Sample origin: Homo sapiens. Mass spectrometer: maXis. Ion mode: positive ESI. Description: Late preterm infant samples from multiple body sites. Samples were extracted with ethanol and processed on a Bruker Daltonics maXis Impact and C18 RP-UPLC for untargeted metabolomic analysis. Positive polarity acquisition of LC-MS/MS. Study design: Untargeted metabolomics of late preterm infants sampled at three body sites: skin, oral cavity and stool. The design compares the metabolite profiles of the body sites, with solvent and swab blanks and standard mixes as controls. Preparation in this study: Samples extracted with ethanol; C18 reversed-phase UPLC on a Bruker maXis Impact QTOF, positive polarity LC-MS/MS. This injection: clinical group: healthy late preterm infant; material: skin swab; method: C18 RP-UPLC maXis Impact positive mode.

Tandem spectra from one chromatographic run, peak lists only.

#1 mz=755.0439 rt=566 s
117.090 (55)
157.103 (63)
233.177 (85)
337.112 (100)
389.254 (78)
447.293 (87)
503.321 (70)
563.381 (95)
619.415 (66)
621.421 (79)

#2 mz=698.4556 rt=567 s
87.047 (5)
227.131 (12)
337.105 (5)
384.332 (8)
665.606 (5)
675.460 (7)
675.966 (5)
680.650 (5)
698.454 (100)

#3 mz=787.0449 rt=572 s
108.086 (2)
117.090 (2)
563.370 (2)
785.529 (5)
787.047 (100)

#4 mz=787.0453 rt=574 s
117.091 (1)
175.135 (1)
186.124 (1)
337.111 (1)
389.259 (1)
447.297 (2)
563.382 (2)
621.424 (2)
785.532 (7)
787.046 (100)

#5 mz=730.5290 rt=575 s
108.086 (6)
117.095 (11)
166.126 (6)
175.134 (8)
505.338 (8)
563.370 (6)
727.478 (100)
727.978 (85)
728.484 (33)
728.983 (12)

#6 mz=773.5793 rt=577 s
115.076 (38)
117.092 (58)
175.133 (48)
389.255 (80)
447.297 (100)
505.336 (90)
563.381 (61)
621.421 (70)
679.464 (63)
737.508 (43)

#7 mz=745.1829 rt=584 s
737.516 (5)
745.181 (100)

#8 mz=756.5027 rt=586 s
337.108 (5)
733.485 (5)
733.986 (8)
754.021 (5)
756.497 (100)

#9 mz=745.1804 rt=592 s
87.048 (5)
232.125 (4)
365.137 (4)
380.245 (3)
409.270 (4)
438.293 (6)
438.793 (4)
467.299 (3)
745.181 (100)

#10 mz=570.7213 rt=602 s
174.073 (11)
249.067 (7)
365.144 (5)
563.385 (7)
568.495 (6)
570.720 (100)

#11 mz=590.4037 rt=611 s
87.046 (4)
175.071 (4)
249.062 (4)
587.555 (4)
590.402 (100)

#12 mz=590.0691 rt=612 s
174.076 (4)
232.115 (4)
233.111 (3)
307.107 (3)
380.247 (2)
447.292 (2)
505.339 (2)
559.036 (2)
590.068 (100)
